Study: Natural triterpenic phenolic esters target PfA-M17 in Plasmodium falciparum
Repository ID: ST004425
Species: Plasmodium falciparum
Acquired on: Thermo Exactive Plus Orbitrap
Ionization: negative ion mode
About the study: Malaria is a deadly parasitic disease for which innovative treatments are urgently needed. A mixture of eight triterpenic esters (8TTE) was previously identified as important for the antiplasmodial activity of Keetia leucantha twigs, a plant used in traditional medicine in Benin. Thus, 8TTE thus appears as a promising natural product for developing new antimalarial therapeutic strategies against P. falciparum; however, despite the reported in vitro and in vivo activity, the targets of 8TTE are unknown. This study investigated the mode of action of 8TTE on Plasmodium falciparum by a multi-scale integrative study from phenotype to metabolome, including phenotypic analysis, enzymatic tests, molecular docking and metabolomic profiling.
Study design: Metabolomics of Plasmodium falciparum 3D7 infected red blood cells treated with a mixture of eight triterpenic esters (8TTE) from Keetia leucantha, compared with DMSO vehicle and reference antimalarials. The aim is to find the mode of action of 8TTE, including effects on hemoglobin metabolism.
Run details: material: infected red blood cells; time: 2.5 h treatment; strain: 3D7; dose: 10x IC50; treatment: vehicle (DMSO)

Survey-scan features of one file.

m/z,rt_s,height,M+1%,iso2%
174.040,809,7.8e5,-,-
191.096,809,1.0e6,-,-
275.087,810,2.9e6,11,-
286.164,810,8.5e5,-,-
226.144,810,3.0e6,-,-
191.096,810,4.7e5,-,-
243.061,810,4.7e5,-,-
245.076,811,1.5e6,9,-
292.175,811,8.0e5,-,-
149.008,811,5.9e5,-,-
128.017,811,5.0e5,-,-
143.070,812,3.9e6,9,-
231.061,812,2.1e6,8,-
188.055,812,1.9e6,8,-
243.122,812,6.1e5,-,-
290.167,813,4.0e5,-,-
226.144,813,3.8e6,13,-
131.071,813,1.2e6,-,-
210.149,813,7.9e5,-,-
185.081,813,4.9e5,-,-
604.067,814,6.5e5,18,-
587.027,814,5.7e5,17,-
215.091,814,3.8e5,-,-
158.081,814,7.8e5,-,-
302.196,814,7.0e5,-,-
317.195,814,4.0e5,-,-
145.013,816,3.9e6,-,-
143.034,816,6.3e5,-,-
606.071,817,3.5e6,18,4
289.164,817,2.4e6,-,-
221.065,817,1.2e6,8,-
219.086,817,7.1e5,-,-
199.006,817,5.4e5,-,-
144.102,817,4.0e5,-,-
284.222,817,3.9e5,-,-
212.128,818,1.0e6,13,-
214.144,818,7.9e5,-,-
376.134,818,6.7e5,18,-
275.149,818,5.2e5,-,-
272.149,818,4.8e5,-,-
299.269,819,4.3e5,20,-
328.248,820,1.2e6,19,-
274.165,821,3.8e6,14,-
172.133,821,1.3e6,9,-
142.086,821,1.3e6,-,-
288.180,821,1.2e6,-,-
299.232,821,9.1e5,16,-
228.159,821,8.3e5,14,-
127.076,821,7.0e5,8,-
268.227,821,5.8e5,17,-
359.290,821,5.4e5,21,-
218.066,821,4.1e5,-,-
164.071,821,4.0e5,-,-
260.149,821,1.7e6,-,-
256.190,821,1.3e6,15,-
155.070,821,1.0e6,-,-
232.045,821,7.5e5,9,-
157.086,821,7.5e5,-,-
182.117,821,7.4e5,12,-
156.945,822,2.8e6,-,-
136.076,822,1.4e6,7,-
186.113,822,5.9e5,-,-
196.937,822,1.4e6,-,-
256.958,822,4.0e5,-,-
149.008,823,1.6e6,5,-
161.045,823,9.1e5,8,-
548.864,824,8.2e5,-,-
245.076,824,6.5e5,12,-
163.024,824,1.7e6,6,-
275.016,825,2.4e6,-,-
174.939,826,1.5e6,-,-
189.076,826,1.0e6,-,-
534.867,826,7.9e5,-,-
450.979,826,7.9e5,-,-
174.962,826,7.2e5,-,-
350.872,826,4.9e5,-,-
127.076,826,3.8e5,-,-
145.050,826,1.1e6,-,-
138.970,827,5.3e5,-,-
615.365,827,3.7e5,82,-
614.863,828,3.1e6,10,-
127.585,828,2.2e6,-,-
358.904,828,2.0e6,-,-
200.952,828,1.6e6,-,-
827.371,828,1.2e6,21,-
651.408,828,9.6e5,9,-
915.352,828,9.6e5,23,-
966.789,828,9.0e5,-,-
703.347,828,8.6e5,-,-
175.208,828,4.3e5,-,-
801.817,828,4.0e5,-,-
214.967,828,4.0e5,-,-
739.389,828,1.3e6,15,-
791.328,828,7.2e5,103,-
174.626,828,6.8e5,-,-
115.003,828,6.1e5,-,-
943.382,828,6.0e5,-,-
855.401,828,5.8e5,-,-
879.309,828,4.2e5,130,-
143.070,829,1.9e6,-,-
136.076,829,6.1e5,-,-
357.908,829,4.2e5,-,-
141.091,829,3.9e5,15,-
199.956,829,4.5e5,-,-
127.585,830,1.9e6,-,-
159.065,830,9.0e5,-,-
526.906,830,6.0e5,-,-
275.087,830,3.9e5,19,-
174.892,831,1.4e6,-,-
174.947,831,6.9e5,-,-
174.963,831,6.6e5,-,-
174.980,832,5.6e5,-,-
536.911,832,9.8e5,5,-
174.973,832,9.0e5,-,-
129.055,832,6.8e5,-,-
166.974,832,4.2e5,-,-
147.029,832,3.9e5,-,-
370.976,833,1.2e6,8,-
174.972,833,1.1e6,-,-
174.942,833,6.4e5,-,-
155.070,833,5.3e5,-,-
131.071,833,2.7e6,-,-
350.910,833,1.7e6,-,-
174.939,833,8.1e5,-,-
174.892,833,7.1e5,-,-
174.627,833,3.8e5,-,-
205.034,834,9.1e5,-,-
136.076,834,8.9e5,-,-
158.118,834,2.6e6,-,-
159.065,834,2.1e6,8,-
147.029,834,6.1e5,-,-
204.998,834,4.3e5,-,-
274.980,835,7.6e5,-,-
202.035,835,5.5e5,-,-
174.959,836,2.7e6,-,-
173.008,836,2.4e6,-,-
704.228,836,4.5e5,27,-
282.951,836,1.2e6,-,-
194.926,837,2.2e6,-,-
174.972,837,6.9e5,-,-
131.071,837,3.5e6,-,-
528.265,837,1.1e6,24,-
191.055,838,5.8e5,11,-
111.081,838,5.5e5,-,-
264.951,838,3.7e5,-,-
402.993,838,1.0e6,10,-
174.113,838,4.3e5,-,-
232.045,840,1.0e6,8,-
196.922,840,8.7e5,-,-
624.849,840,6.3e5,-,-
174.973,840,5.2e5,-,-
140.966,840,4.9e5,-,-
448.886,840,4.1e6,2,4
111.008,840,1.6e6,7,-
227.175,840,8.7e5,14,-
218.138,841,3.7e6,-,-
270.975,841,2.7e6,7,5
232.154,841,4.2e6,-,-
338.987,841,1.9e6,6,-
191.019,841,1.9e6,-,-
154.998,841,1.4e6,6,-
159.065,841,9.6e5,-,-
115.039,841,7.5e5,-,-
348.971,841,6.8e5,-,-
514.950,841,6.3e5,8,-
168.990,841,4.7e5,-,-
111.081,842,3.7e6,-,-
742.065,842,1.0e6,24,-
205.034,842,9.4e5,10,-
176.959,842,2.3e6,-,-
174.084,843,4.0e6,-,-
141.055,843,1.6e6,10,-
173.077,843,5.4e5,-,-
218.138,844,3.3e6,-,-
203.055,844,7.3e5,9,-
174.892,844,4.7e5,-,-
158.118,844,4.2e6,-,-
145.086,844,2.1e6,-,-
347.169,844,9.5e5,16,-
174.938,845,5.5e5,-,-
218.138,845,3.3e6,-,-
174.959,846,2.4e6,-,-
374.877,846,8.9e5,-,-
202.107,846,6.8e5,13,-
159.121,846,4.0e5,-,-
260.149,846,1.4e6,-,-
406.242,847,4.3e5,23,-
200.128,849,9.8e5,10,-
172.069,849,8.5e5,-,-
174.972,849,5.3e5,-,-
320.976,849,5.2e5,-,-
154.965,849,4.4e5,-,-
129.091,849,4.0e5,-,-
174.959,850,1.7e6,-,-
366.982,850,9.6e5,10,-
256.958,851,3.7e5,-,-
372.310,852,5.7e5,19,-
284.258,853,1.2e6,19,-
345.282,853,1.1e6,-,-
256.190,853,3.7e5,-,-
